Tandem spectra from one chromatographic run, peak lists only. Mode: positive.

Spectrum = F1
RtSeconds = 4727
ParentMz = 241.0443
> 181.0124,10000
> 181.9664,3669
> 223.1529,2903
> 205.2083,899
> 199.1289,699
> 222.1675,671
> 180.1567,416
> 195.1930,367
> 183.0354,366
> 224.1805,303
> 198.1036,278
> 179.1176,212

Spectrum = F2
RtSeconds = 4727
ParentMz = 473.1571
> 417.2196,10000
> 195.0363,9737
> 237.0832,5298
> 361.1583,3506
> 104.9923,2486
> 103.0753,1241
> 116.9684,818
> 296.9439,664
> 209.0768,477
> 166.1434,436
> 414.8912,433
> 251.1288,425
> 391.8670,373
> 129.0050,370

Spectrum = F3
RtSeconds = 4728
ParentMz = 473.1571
> 237.0585,10000
> 417.2825,6523
> 455.4892,2458
> 413.2966,1411
> 454.4741,1107
> 415.1993,984
> 194.9605,836
> 388.0462,789
> 456.4744,589
> 437.4548,583
> 464.4573,329
> 399.3719,310
> 384.2659,298
> 253.1935,296

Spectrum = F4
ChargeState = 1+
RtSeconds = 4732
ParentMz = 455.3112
> 437.3726,10000
> 395.2158,4899
> 373.0002,2868
> 397.2287,2687
> 438.3683,2524
> 381.3023,1876
> 419.3693,1778
> 267.1800,1488
> 411.3226,1484
> 359.1299,1440
> 315.1682,1365
> 325.2394,1183
> 367.2883,1164
> 436.3867,1161

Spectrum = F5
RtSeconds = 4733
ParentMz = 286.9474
> 105.0377,10000
> 269.1861,5142
> 268.2159,2502
> 228.9632,2328
> 226.1474,1708
> 205.0571,1621
> 227.0915,1605
> 245.1596,1276
> 213.2125,1125
> 270.2323,1115
> 244.2860,942
> 228.0310,909
> 177.1257,698
> 246.0037,569

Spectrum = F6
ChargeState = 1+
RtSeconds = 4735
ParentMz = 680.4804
> 662.7477,10000
> 661.9321,8886
> 663.6446,5022
> 623.1396,4235
> 624.5300,3892
> 620.4657,3694
> 622.3638,3448
> 621.2171,2752
> 595.4525,2231
> 644.4980,1332
> 645.6036,1308
> 671.4853,891
> 619.4656,753
> 638.5168,739

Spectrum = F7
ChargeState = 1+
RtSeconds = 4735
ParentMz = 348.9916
> 104.9923,10000
> 184.9855,7312
> 109.1012,7166
> 95.0854,6558
> 138.0010,5777
> 123.1162,5592
> 123.0806,5101
> 288.9804,4563
> 289.1408,4169
> 179.0260,4068
> 330.2172,3921
> 107.0850,3735
> 133.1019,3550
> 149.1318,3548

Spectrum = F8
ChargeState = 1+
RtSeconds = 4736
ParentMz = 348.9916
> 331.3002,10000
> 291.1479,2922
> 289.1450,2238
> 267.0335,1714
> 340.1224,1300
> 307.2525,1183
> 330.3577,1174
> 313.2330,1077
> 179.0966,1071
> 306.1975,1021
> 265.3349,880
> 305.2229,817
> 167.0481,758
> 261.2859,694

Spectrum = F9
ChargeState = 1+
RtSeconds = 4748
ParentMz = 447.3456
> 289.0879,10000
> 141.0321,9019
> 307.1788,4495
> 85.0252,2874
> 99.0515,2346
> 148.9733,1248
> 429.4185,767
> 83.0462,251
> 387.2293,238
> 167.0462,214
> 389.1965,208
> 431.1074,208

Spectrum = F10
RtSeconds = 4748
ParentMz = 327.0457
> 266.9861,10000
> 224.9790,3594
> 267.0098,3052
> 223.9947,2174
> 266.0057,1824
> 98.9840,1339
> 249.9745,1192
> 267.9933,778
> 183.0225,717
> 174.9924,481
> 197.0786,405
> 141.9965,340
> 233.0363,321
> 163.0337,248

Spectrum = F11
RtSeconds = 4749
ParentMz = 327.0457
> 267.0185,10000
> 251.0103,4297
> 309.2120,2986
> 308.3014,1744
> 310.2726,1443
> 197.1261,1355
> 285.2414,1283
> 183.0072,1166
> 133.0652,1125
> 253.2090,1099
> 269.1534,989
> 245.0531,933
> 136.9985,860
> 291.2464,844

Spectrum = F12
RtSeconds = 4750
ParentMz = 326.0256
> 266.9895,10000
> 266.0060,4460
> 224.9791,1975
> 223.9782,467
> 265.0050,347
> 222.9937,224

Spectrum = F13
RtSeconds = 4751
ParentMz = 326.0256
> 265.9778,10000
> 308.3168,7920
> 307.3202,5186
> 267.0371,3286
> 309.2396,1575
> 181.0698,1528
> 265.1276,1409
> 284.1710,959
> 283.2384,767
> 263.1689,731
> 268.0264,717
> 282.2085,606
> 237.2166,559
> 270.2264,551

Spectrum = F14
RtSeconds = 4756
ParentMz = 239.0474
> 196.0398,10000
> 179.0272,8789
> 138.0006,5308
> 195.0363,4514
> 197.0406,4084
> 116.9681,3909
> 180.9951,3879
> 162.0006,2676
> 117.9714,1836
> 182.1542,790
> 180.0114,498
> 156.0112,493
> 138.9843,326
> 222.1860,319

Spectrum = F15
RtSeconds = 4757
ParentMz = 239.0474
> 179.0006,10000
> 196.0193,9414
> 194.9862,4285
> 197.0336,3262
> 221.1890,2498
> 182.1444,626
> 222.2205,590
> 220.2151,439
> 181.1712,435
> 178.0600,426
> 133.1071,378
> 203.1389,343
> 138.0808,323

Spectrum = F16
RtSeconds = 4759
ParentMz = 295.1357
> 277.1320,10000
> 237.0222,4556
> 235.0758,2310
> 178.9763,2206
> 221.1584,1670
> 278.2261,1656
> 253.1379,1243
> 249.1068,1229
> 259.1937,1072
> 236.1339,955
> 137.0560,909
> 123.0156,869
> 149.0996,845
> 276.2907,746

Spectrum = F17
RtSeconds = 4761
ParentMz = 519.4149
> 501.4632,10000
> 459.3385,3611
> 461.3133,3027
> 502.4707,2167
> 445.3224,1069
> 483.3460,962
> 434.1489,951
> 435.1158,908
> 457.4508,776
> 387.2505,735
> 437.1988,695
> 477.5583,656
> 474.4838,574
> 475.3476,531

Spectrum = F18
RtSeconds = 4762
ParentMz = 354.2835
> 103.0000,10000
> 175.0606,6284
> 337.3640,2186
> 336.3303,2048
> 294.2163,520
> 296.2892,497
> 295.1320,394
> 266.2758,279
> 319.3073,275
> 312.2171,231
> 318.3181,224

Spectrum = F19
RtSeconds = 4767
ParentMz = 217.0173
> 157.0517,10000
> 199.1742,5537
> 173.1282,3652
> 155.0874,3298
> 59.0424,2367
> 115.0524,1765
> 175.2197,995
> 111.0483,745
> 176.0497,683
> 156.1558,614
> 161.1389,558
> 189.1472,527
> 128.9984,406
> 139.0433,363

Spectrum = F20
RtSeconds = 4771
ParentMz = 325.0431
> 307.2124,10000
> 265.0110,6333
> 306.2393,1956
> 267.1053,1776
> 289.3152,1487
> 265.9958,1197
> 237.0599,1133
> 283.2055,1115
> 181.0373,1105
> 263.2039,870
> 268.2210,826
> 264.1041,784
> 251.2163,690
> 308.2765,663

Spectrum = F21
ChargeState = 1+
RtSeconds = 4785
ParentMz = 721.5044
> 703.6301,10000
> 661.4249,8352
> 704.6005,5023
> 663.4903,3825
> 702.7378,2513
> 664.3400,2315
> 636.1995,2265
> 662.7341,2088
> 183.9683,1489
> 639.2394,1419
> 659.6945,1277
> 685.9167,1245
> 647.4191,1244
> 581.3990,1216

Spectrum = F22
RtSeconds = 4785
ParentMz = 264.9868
> 222.9769,10000
> 264.9871,4224
> 223.9784,1504
> 247.2423,698
> 221.9925,574
> 95.0853,378
> 97.1009,374
> 109.1011,317
> 135.1170,280
> 121.1011,273
> 149.1326,271
> 111.1168,227
> 241.9881,216

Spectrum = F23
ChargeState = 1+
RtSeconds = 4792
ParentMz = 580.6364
> 562.6843,10000
> 563.6284,6842
> 296.3392,2205
> 520.5135,1213
> 521.4337,915
> 268.2731,749
> 525.2492,702
> 564.3940,564
> 522.4262,560
> 499.2187,498
> 495.2621,472
> 544.4998,387
> 496.2167,355
> 523.4133,340

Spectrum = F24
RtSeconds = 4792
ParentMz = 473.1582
> 417.2191,10000
> 195.0362,9977
> 237.0830,4558
> 361.1567,4173
> 104.9922,1981
> 103.0753,1215
> 116.9682,1020
> 296.9432,535
> 123.0426,448
> 399.1982,442
> 259.1513,334
> 418.1360,333
> 415.2825,323
> 224.1310,316

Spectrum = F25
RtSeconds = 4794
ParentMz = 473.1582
> 236.9972,10000
> 417.2412,7397
> 455.4269,3132
> 454.3618,1348
> 415.3417,1324
> 413.1951,997
> 194.9925,981
> 437.3843,652
> 456.3725,503
> 412.4858,423
> 429.3896,423
> 314.8926,418
> 388.0791,416
> 391.1672,381

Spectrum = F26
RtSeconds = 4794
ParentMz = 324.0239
> 264.9873,10000
> 222.9769,5356
> 264.0035,3892
> 138.0007,505
> 239.0009,371
> 179.0274,286
> 306.1693,221
> 265.0877,215

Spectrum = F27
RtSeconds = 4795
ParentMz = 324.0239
> 306.2592,10000
> 305.2462,6865
> 264.0975,4568
> 307.3089,3066
> 179.1376,2888
> 263.1983,2717
> 265.1298,2223
> 238.8824,1428
> 261.2419,1426
> 281.2776,1131
> 181.0615,1073
> 266.0434,1042
> 288.2845,1023
> 282.0855,994

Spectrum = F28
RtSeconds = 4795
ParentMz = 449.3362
> 179.0270,10000
> 138.0008,4826
> 149.0231,4775
> 391.2234,4553
> 150.0267,3681
> 266.9876,3190
> 104.9916,2954
> 162.0004,2847
> 95.0844,2246
> 431.4329,2198
> 146.0671,1991
> 429.4660,1904
> 264.0359,1829
> 431.3999,1711

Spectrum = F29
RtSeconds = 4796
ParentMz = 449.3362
> 431.3653,10000
> 389.2086,3337
> 391.2545,2827
> 291.1399,2725
> 140.9669,2413
> 290.1227,1605
> 309.1590,1602
> 432.3408,1548
> 289.0525,1416
> 142.1308,1364
> 85.0829,1128
> 308.1353,1054
> 99.1242,878
> 413.3841,811

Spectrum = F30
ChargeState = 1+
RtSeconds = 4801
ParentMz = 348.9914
> 331.2850,10000
> 291.2383,3174
> 289.1902,2443
> 340.3984,2168
> 313.3301,2134
> 307.1662,1721
> 195.1409,1617
> 332.2883,1587
> 267.0339,1440
> 179.1633,1405
> 264.1798,1133
> 330.3376,1108
> 321.3026,1052
> 247.3058,1039

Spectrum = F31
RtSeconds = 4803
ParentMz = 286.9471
> 104.9036,10000
> 269.1348,4099
> 229.0174,2145
> 204.7570,1311
> 227.0274,1262
> 268.2927,1185
> 270.1864,1121
> 244.0461,893
> 258.1794,850
> 228.0010,674
> 244.9551,619
> 226.1856,485
> 155.0922,463
> 240.0797,441

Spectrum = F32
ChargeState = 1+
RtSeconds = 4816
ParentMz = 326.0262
> 266.9868,10000
> 224.9793,5776
> 223.9949,2544
> 267.0111,2257
> 266.0058,1676
> 98.9841,1567
> 249.9746,1191
> 233.0363,800
> 267.9930,706
> 153.0701,470
> 183.0232,437
> 216.9889,349
> 251.0475,341
> 174.9926,326

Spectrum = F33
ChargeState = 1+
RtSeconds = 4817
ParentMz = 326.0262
> 267.1367,10000
> 309.2604,4006
> 250.9850,4001
> 308.2465,1938
> 197.0297,1855
> 285.1432,1138
> 174.9803,1042
> 245.0149,1030
> 269.1519,939
> 182.9872,895
> 268.2784,833
> 133.0370,798
> 253.2096,793
> 310.3473,725

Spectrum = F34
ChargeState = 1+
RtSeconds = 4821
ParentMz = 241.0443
> 139.9975,10000
> 181.9794,8135
> 181.0241,6235
> 182.9921,5537
> 163.9977,4236
> 139.9686,2469
> 163.9687,2173
> 180.9949,1459
> 177.0087,1432
> 181.1704,1099
> 158.0078,1057
> 140.9814,998
> 182.0085,992
> 199.0348,750

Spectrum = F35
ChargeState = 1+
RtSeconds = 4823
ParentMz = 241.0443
> 180.9707,10000
> 181.8929,4402
> 223.1127,4172
> 205.1003,1483
> 199.0792,792
> 183.0456,769
> 222.1278,693
> 195.0436,560
> 224.1831,362
> 198.1749,300
> 179.2112,290
> 180.0041,280
> 197.1363,266
> 165.1138,223

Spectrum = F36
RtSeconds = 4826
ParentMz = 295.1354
> 277.1685,10000
> 237.1266,3423
> 235.0959,2917
> 178.9871,2159
> 278.2082,1520
> 221.0345,996
> 253.1917,931
> 259.2473,862
> 234.1148,698
> 276.1539,656
> 177.1296,650
> 207.0517,648
> 197.1074,641
> 251.1944,609

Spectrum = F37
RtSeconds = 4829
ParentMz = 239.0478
> 196.0396,10000
> 116.9680,8198
> 138.0005,6846
> 179.0270,4937
> 195.0361,4692
> 197.0406,3882
> 180.9949,3840
> 117.9712,3682
> 162.0005,2815
> 182.1540,1370
> 156.0113,629
> 180.0109,560
> 196.1695,560
> 222.1848,542

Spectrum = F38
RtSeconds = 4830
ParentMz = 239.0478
> 196.0235,10000
> 179.0039,9399
> 195.0071,5503
> 197.0233,3364
> 221.1542,2766
> 182.1233,789
> 222.1334,739
> 133.0670,496
> 138.0562,432
> 203.1614,370
> 181.0110,357
> 178.0948,349
> 124.0627,331
> 193.1707,249

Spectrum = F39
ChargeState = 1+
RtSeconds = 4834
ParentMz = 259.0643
> 217.0158,10000
> 241.1278,9023
> 156.9477,3333
> 242.0620,2871
> 199.1580,2415
> 223.2678,1687
> 240.1794,1594
> 176.9731,1572
> 201.1027,1427
> 149.0865,1085
> 231.1126,1065
> 135.1169,1052
> 171.0822,1010
> 230.1591,900

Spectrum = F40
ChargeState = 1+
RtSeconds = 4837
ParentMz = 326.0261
> 266.9897,10000
> 224.9792,7676
> 266.0062,3889
> 223.9785,1490
> 222.9938,498
> 265.0048,243
> 248.9734,218

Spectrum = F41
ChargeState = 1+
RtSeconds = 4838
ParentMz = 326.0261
> 266.0042,10000
> 308.2392,7197
> 307.2907,5449
> 267.0274,3987
> 265.3121,2223
> 309.1869,1837
> 181.0415,1494
> 251.2050,1165
> 268.0775,1003
> 284.0567,967
> 86.0536,907
> 263.2232,766
> 291.2113,740
> 252.1960,663

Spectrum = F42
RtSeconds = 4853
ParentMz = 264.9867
> 222.9767,10000
> 264.9869,3237
> 223.9782,1570
> 247.2421,573
> 221.9926,554
> 97.1010,417
> 95.0853,381
> 109.1011,285
> 135.1170,282
> 121.1012,237
> 149.1328,222
> 111.1167,215
> 241.9874,210

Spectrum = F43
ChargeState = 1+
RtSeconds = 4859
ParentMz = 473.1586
> 237.0316,10000
> 417.2719,7744
> 455.3528,3103
> 413.2293,1378
> 415.2102,964
> 454.3101,840
> 456.2820,776
> 194.9950,724
> 437.0985,561
> 414.2161,427
> 388.2435,382
> 291.0261,357
> 431.1329,338
> 428.3885,325

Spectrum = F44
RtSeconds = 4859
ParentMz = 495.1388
> 259.0649,10000
> 439.2032,4922
> 383.1408,1564

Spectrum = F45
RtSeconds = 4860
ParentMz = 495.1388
> 259.0711,10000
> 439.2787,9951
> 477.4792,1907
> 476.5628,1105
> 383.1803,919
> 435.3330,875
> 437.4147,622
> 413.4748,486
> 478.5451,450
> 459.3438,443
> 436.4727,406
> 421.4285,364
> 412.7702,361
> 449.3881,251

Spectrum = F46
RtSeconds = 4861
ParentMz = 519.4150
> 501.4011,10000
> 461.3114,3733
> 459.3470,3584
> 502.4056,1777
> 445.3508,1729
> 437.2075,1271
> 435.1255,1065
> 483.3706,986
> 510.6819,933
> 431.3715,825
> 443.3402,753
> 473.7292,682
> 253.1981,670
> 376.9038,646

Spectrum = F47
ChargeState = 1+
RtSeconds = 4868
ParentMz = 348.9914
> 331.2971,10000
> 289.2125,2437
> 267.1202,1273
> 332.3423,1089
> 305.3400,1001
> 330.2785,961
> 195.0735,879
> 291.1987,803
> 307.2637,742
> 249.2140,729
> 261.2888,684
> 191.1929,629
> 187.0021,617
> 123.1119,553

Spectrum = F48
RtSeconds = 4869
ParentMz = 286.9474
> 104.9975,10000
> 269.2157,4531
> 268.2007,2573
> 228.8897,2013
> 227.1045,1689
> 204.9734,1472
> 226.2394,1273
> 244.1056,1199
> 245.1555,1138
> 243.0007,1052
> 270.1355,966
> 177.0328,848
> 278.0109,663
> 251.1276,582

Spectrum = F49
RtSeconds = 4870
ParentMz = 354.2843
> 103.0546,10000
> 175.1002,4653
> 337.3422,3154
> 336.2835,2336
> 294.1506,1006
> 296.1976,467
> 295.2273,397
> 269.0284,242
> 266.2170,223
> 318.2528,210
> 222.2645,210

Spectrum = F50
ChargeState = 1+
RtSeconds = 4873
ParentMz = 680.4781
> 662.4846,10000
> 663.5539,6241
> 595.3538,2668
> 622.3644,2149
> 620.4427,1877
> 624.4617,1769
> 623.2870,1745
> 644.6432,1708
> 598.3037,1057
> 309.2569,946
> 606.5237,921
> 621.2767,896
> 567.5945,844
> 619.7880,746

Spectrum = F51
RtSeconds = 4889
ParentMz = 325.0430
> 307.2432,10000
> 265.0947,7275
> 306.2376,2891
> 267.1428,2225
> 289.2696,1987
> 264.1451,1581
> 308.3210,1532
> 180.9756,1416
> 266.0468,1172
> 279.2703,1136
> 283.0915,963
> 263.2488,956
> 193.0496,870
> 122.9661,844

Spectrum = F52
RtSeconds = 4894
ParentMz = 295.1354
> 277.1917,10000
> 235.1221,2217
> 178.9901,1974
> 237.0611,1915
> 278.2459,1407
> 259.1850,1165
> 253.2004,752
> 276.2559,723
> 123.0824,593
> 249.0950,533
> 267.3319,486
> 221.1555,479
> 238.1050,462
> 207.2271,436

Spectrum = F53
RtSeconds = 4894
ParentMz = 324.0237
> 264.9873,10000
> 264.0034,4390
> 222.9770,1888
> 239.0007,525
> 179.0270,317

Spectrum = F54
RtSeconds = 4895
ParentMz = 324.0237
> 306.2136,10000
> 305.2467,9976
> 264.0604,5732
> 264.9990,4426
> 307.2697,3059
> 263.0929,3030
> 178.9767,2360
> 235.1405,1729
> 209.0629,1693
> 239.0338,1637
> 282.2391,1553
> 265.9627,1301
> 261.2794,1209
> 288.3043,1109

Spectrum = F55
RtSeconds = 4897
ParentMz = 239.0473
> 116.9680,10000
> 196.0397,8779
> 138.0006,6924
> 117.9713,4324
> 179.0271,3647
> 195.0362,3574
> 180.9951,3489
> 197.0408,3477
> 162.0006,2839
> 182.1540,1458
> 138.9847,723
> 222.1855,672
> 156.0116,670
> 180.0114,585

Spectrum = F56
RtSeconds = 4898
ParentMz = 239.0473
> 196.0083,10000
> 178.9849,8003
> 194.9936,5166
> 196.9805,3013
> 221.1533,2615
> 182.1748,873
> 222.1512,466
> 178.1039,424
> 220.2517,311
> 181.0485,286
> 180.1565,280
> 133.0841,278
> 193.1465,269
> 124.0311,267

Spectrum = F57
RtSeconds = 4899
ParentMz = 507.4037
> 489.4546,10000
> 447.3402,4377
> 490.4664,2462
> 449.3590,2249
> 425.1687,2092
> 471.5268,1267
> 445.4097,966
> 498.5165,836
> 422.3840,833
> 488.4864,782
> 433.2971,754
> 465.3965,703
> 448.5262,677
> 419.1707,667

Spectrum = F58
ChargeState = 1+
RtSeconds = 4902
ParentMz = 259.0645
> 217.0247,10000
> 157.0001,4788
> 241.1151,4736
> 199.1256,2896
> 197.9863,1893
> 203.1111,1216
> 216.2034,1114
> 223.1328,1113
> 242.1364,975
> 177.1068,963
> 187.0184,864
> 137.0611,696
> 153.0366,687
> 175.1892,675

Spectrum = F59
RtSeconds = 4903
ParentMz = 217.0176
> 157.0035,10000
> 199.0551,4780
> 173.0008,4500
> 155.0221,1902
> 156.1325,1156
> 174.0558,823
> 114.9956,787
> 158.0107,782
> 180.9915,780
> 200.1481,739
> 175.9704,604
> 175.1322,594
> 198.1434,548
> 189.1963,548

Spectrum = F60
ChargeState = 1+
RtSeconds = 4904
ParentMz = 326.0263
> 224.9791,10000
> 266.9875,9189
> 223.9948,3667
> 233.0361,2284
> 98.9840,2024
> 153.0702,1453
> 249.9746,1431
> 266.0059,1339
> 267.0117,1168
> 251.0472,923
> 215.0261,649
> 229.1010,586
> 267.9937,541
> 141.9962,437

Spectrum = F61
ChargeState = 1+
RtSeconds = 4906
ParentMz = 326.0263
> 266.9840,10000
> 250.8995,4265
> 309.1667,4143
> 245.0302,1735
> 308.2402,1696
> 285.0722,1603
> 310.2560,1193
> 197.0456,1096
> 253.1780,904
> 133.0657,818
> 291.3033,745
> 183.0593,726
> 269.1401,713
> 266.0346,622

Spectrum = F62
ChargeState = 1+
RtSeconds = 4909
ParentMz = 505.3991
> 487.4819,10000
> 445.2601,4241
> 488.4163,3074
> 496.9350,2783
> 447.3437,1714
> 423.1274,1324
> 463.4444,1200
> 486.4899,798
> 469.4422,751
> 429.3976,731
> 421.1520,667
> 461.3596,662
> 431.3590,610
> 417.4391,541

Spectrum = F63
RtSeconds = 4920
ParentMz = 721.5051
> 703.8109,10000
> 661.7033,7003
> 703.0447,6665
> 663.5358,3432
> 704.6284,3411
> 685.6049,2672
> 637.0784,2652
> 636.3123,2247
> 660.9762,2145
> 591.3602,2060
> 639.5800,1852
> 675.5136,1852
> 677.6019,1819
> 662.4103,1791

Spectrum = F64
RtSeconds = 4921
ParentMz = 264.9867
> 222.9770,10000
> 264.9871,3228
> 223.9784,1658
> 247.2423,565
> 221.9929,561
> 97.1011,367
> 95.0854,349
> 109.1011,331
> 135.1169,304
> 149.1326,271
> 121.1013,238
> 241.9881,211

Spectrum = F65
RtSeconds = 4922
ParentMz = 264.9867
> 247.2210,10000
> 246.1814,1091
> 135.0465,1044
> 151.1336,873
> 205.1699,837
> 121.0492,657
> 149.0956,609
> 163.1916,595
> 123.1064,557
> 177.1357,509
> 229.2392,476
> 207.1824,463
> 219.1870,462
> 80.9781,450

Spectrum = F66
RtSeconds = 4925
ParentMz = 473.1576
> 417.2193,10000
> 195.0362,9005
> 237.0831,4677
> 361.1578,4144
> 104.9922,1579
> 103.0750,834
> 116.9686,702
> 296.9416,680
> 320.9689,640
> 305.0954,533
> 123.0420,494
> 331.1800,485
> 195.1014,454
> 106.9968,395

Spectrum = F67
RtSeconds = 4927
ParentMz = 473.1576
> 237.0658,10000
> 417.2587,8486
> 455.4336,2991
> 413.3181,1589
> 415.2960,1287
> 195.0552,989
> 454.4918,853
> 456.3233,809
> 399.3791,561
> 412.5027,507
> 391.2435,500
> 431.3040,432
> 385.2944,424
> 429.2739,385

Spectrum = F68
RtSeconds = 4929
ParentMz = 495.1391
> 259.0649,10000
> 439.2033,7754
> 383.1409,5249
> 327.0780,1522
> 217.0182,228

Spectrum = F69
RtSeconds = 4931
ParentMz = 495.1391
> 259.0258,10000
> 439.2715,7954
> 477.4331,1926
> 435.2973,1396
> 476.4515,822
> 437.2907,699
> 413.2459,610
> 383.2259,603
> 478.5218,355
> 459.4971,344
> 421.4531,246
> 410.2922,244
> 436.3845,241
> 453.5365,229

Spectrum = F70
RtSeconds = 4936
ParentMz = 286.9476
> 105.0156,10000
> 269.1536,2876
> 268.2622,2037
> 228.9627,1732
> 227.1544,1498
> 205.0149,1288
> 245.0490,964
> 228.1940,815
> 270.2563,787
> 244.1775,620
> 187.0280,602
> 177.1177,556
> 251.1538,540
> 259.2875,496

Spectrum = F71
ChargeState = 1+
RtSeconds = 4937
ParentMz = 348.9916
> 331.1933,10000
> 291.0366,3516
> 289.2375,3423
> 267.0125,2274
> 249.2421,1315
> 307.1339,1143
> 320.2679,1113
> 340.3929,1102
> 217.1870,1025
> 261.1817,1000
> 332.2255,914
> 305.2876,883
> 233.0901,873
> 223.1512,861

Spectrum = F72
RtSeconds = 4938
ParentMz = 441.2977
> 423.2991,10000
> 381.1771,8080
> 383.1854,4067
> 315.1916,2847
> 309.2298,2627
> 367.3172,2438
> 424.3907,1765
> 353.1971,1749
> 359.1490,1589
> 405.4128,1397
> 381.9114,1392
> 251.2562,1210
> 259.1400,1203
> 357.1248,1086

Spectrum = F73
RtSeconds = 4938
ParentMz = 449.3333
> 149.0235,10000
> 138.0007,9985
> 179.0263,7649
> 109.1019,5570
> 120.1501,4498
> 123.1164,4291
> 104.9924,4283
> 122.9964,4008
> 289.9220,3868
> 95.0849,3715
> 101.8975,3368
> 278.9857,3343
> 438.9688,3258

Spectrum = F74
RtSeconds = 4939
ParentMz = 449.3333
> 431.2968,10000
> 389.1526,3806
> 290.1349,2369
> 391.1855,2273
> 140.9824,2112
> 142.0158,2092
> 291.0880,1864
> 432.3689,1780
> 309.1811,1355
> 367.2147,1126
> 289.1293,1091
> 85.0328,1039
> 361.2802,867
> 390.1698,862

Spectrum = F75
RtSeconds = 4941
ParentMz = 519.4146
> 501.4713,10000
> 459.2812,5518
> 461.2881,2943
> 502.5334,1473
> 433.9843,1345
> 445.2563,1294
> 457.5289,913
> 437.2476,865
> 476.4097,774
> 385.3373,759
> 431.4243,758
> 460.4293,676
> 475.3623,671
> 477.3645,659

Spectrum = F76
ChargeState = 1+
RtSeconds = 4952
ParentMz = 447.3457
> 289.0866,10000
> 141.0393,9453
> 307.1869,4495
> 85.0436,3013
> 99.0320,2397
> 148.9464,1331
> 429.3799,834
> 387.0739,327
> 167.0249,273
> 431.2502,222
> 430.4736,209

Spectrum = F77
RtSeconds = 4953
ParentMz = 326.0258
> 266.0201,10000
> 308.2888,7705
> 307.2611,6758
> 267.0554,3640
> 309.1818,2527
> 265.0596,1913
> 284.2355,1763
> 263.3092,1465
> 290.2894,1343
> 193.0632,891
> 123.0716,796
> 251.1721,743
> 241.2097,710
> 181.0782,705

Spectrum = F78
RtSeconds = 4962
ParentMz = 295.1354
> 277.2249,10000
> 237.0994,4719
> 235.0558,3396
> 179.0205,1648
> 259.2464,1503
> 278.2858,1393
> 123.1582,1102
> 249.3028,1025
> 221.1473,945
> 207.1885,938
> 137.0198,867
> 236.1432,821
> 276.3353,818
> 253.2195,753

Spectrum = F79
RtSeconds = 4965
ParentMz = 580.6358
> 562.6694,10000
> 563.6425,5753
> 296.3195,1377
> 495.1614,1286
> 521.3885,1237
> 520.4166,1216
> 352.4000,914
> 268.2214,768
> 545.4429,666
> 499.2354,593
> 537.4437,552
> 496.3122,521
> 523.2725,515
> 522.3857,459

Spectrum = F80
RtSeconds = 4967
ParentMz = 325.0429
> 307.2486,10000
> 265.0690,6777
> 306.2589,3127
> 267.2298,2910
> 266.0585,1509
> 237.1885,1487
> 283.2047,1290
> 181.0505,1171
> 251.1471,1104
> 243.0902,1049
> 263.1958,1004
> 264.1008,930
> 209.0921,850
> 282.3057,729

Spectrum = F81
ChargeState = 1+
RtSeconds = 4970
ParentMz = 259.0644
> 217.0569,10000
> 241.1248,8218
> 242.1509,4993
> 156.9056,4666
> 199.1354,3701
> 231.0160,2480
> 177.0721,2400
> 201.0615,2002
> 240.2670,1659
> 198.2020,1235
> 215.1586,1096
> 165.1009,1027
> 203.0659,889
> 90.0688,883

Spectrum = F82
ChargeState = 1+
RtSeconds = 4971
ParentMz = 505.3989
> 487.5042,10000
> 445.3198,5107
> 488.4051,3228
> 496.9102,3125
> 447.4041,2639
> 423.1884,1609
> 486.7467,1436
> 469.4230,1240
> 446.4329,950
> 411.3856,907
> 421.1633,886
> 405.2303,784
> 443.4586,782
> 420.1982,774

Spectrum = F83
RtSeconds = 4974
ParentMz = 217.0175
> 157.0400,10000
> 199.0790,3823
> 173.0629,2844
> 155.1256,2382
> 59.0222,1179
> 175.9558,1078
> 175.0947,1042
> 114.9927,983
> 157.9495,796
> 189.1408,748
> 135.0744,505
> 161.1867,457
> 130.0887,452
> 137.8811,446

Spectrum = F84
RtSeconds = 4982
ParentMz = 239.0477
> 116.9680,10000
> 196.0396,8379
> 138.0005,5166
> 117.9713,4778
> 195.0362,3672
> 197.0409,2720
> 179.0271,2593
> 180.9951,2456
> 162.0005,2128
> 182.1542,1184
> 138.9846,631
> 134.9785,565
> 156.0111,533
> 222.1857,435

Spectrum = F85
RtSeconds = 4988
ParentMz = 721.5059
> 703.6807,10000
> 661.5662,8287
> 702.8300,4703
> 183.9915,2977
> 663.6713,2586
> 704.6426,2454
> 660.8398,2377
> 639.2881,2317
> 636.2880,1885
> 685.6201,1865
> 662.6813,1761
> 533.3879,1710
> 678.3087,1642
> 575.6519,1505

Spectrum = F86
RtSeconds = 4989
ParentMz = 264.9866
> 222.9771,10000
> 264.9873,3208
> 223.9785,1646
> 221.9930,612
> 247.2423,509
> 97.1011,406
> 95.0855,399
> 135.1170,318
> 109.1012,299
> 121.1013,247
> 241.9884,218
> 149.1329,206

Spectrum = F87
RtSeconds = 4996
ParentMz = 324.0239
> 305.1998,10000
> 306.2928,9536
> 264.1299,3584
> 265.1305,3171
> 266.0982,3123
> 263.2215,2362
> 307.1963,2076
> 178.8579,1689
> 281.3207,1685
> 278.1957,1324
> 209.0675,1096
> 239.0559,1031
> 180.0825,994
> 288.2432,887

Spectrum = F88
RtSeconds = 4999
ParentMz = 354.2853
> 102.9886,10000
> 175.0254,5654
> 337.2165,2659
> 336.1977,2603
> 294.0800,680
> 295.1097,473
> 319.3363,403
> 296.1664,390
> 318.1877,245
> 313.1708,233
> 266.1940,226
> 267.1038,206

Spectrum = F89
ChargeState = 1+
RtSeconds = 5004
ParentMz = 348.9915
> 331.2363,10000
> 291.1694,2639
> 289.1629,2605
> 266.9775,2321
> 187.0981,1830
> 195.0662,1311
> 163.0096,1182
> 193.0906,1151
> 307.2413,1145
> 321.2302,1135
> 305.2531,1078
> 247.0561,923
> 292.1163,897
> 123.0913,844

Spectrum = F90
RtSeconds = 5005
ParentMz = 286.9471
> 104.9923,10000
> 177.0676,1183

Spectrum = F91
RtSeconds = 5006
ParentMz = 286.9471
> 104.9377,10000
> 269.2756,3413
> 268.2246,2003
> 228.9662,1689
> 227.1248,1548
> 177.0851,1182
> 244.0670,1019
> 205.0385,840
> 225.9543,774
> 270.2135,651
> 212.1819,555
> 245.1823,405
> 155.1275,350
> 228.1623,336

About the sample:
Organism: Homo sapiens
Mass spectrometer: LTQ Orbitrap Velos
Material: Calu-3 2B4 cells
Method: lipidomics, positive mode
Treatment: MERS-CoV delta4b mutant infection
Time: 18 hours
Title: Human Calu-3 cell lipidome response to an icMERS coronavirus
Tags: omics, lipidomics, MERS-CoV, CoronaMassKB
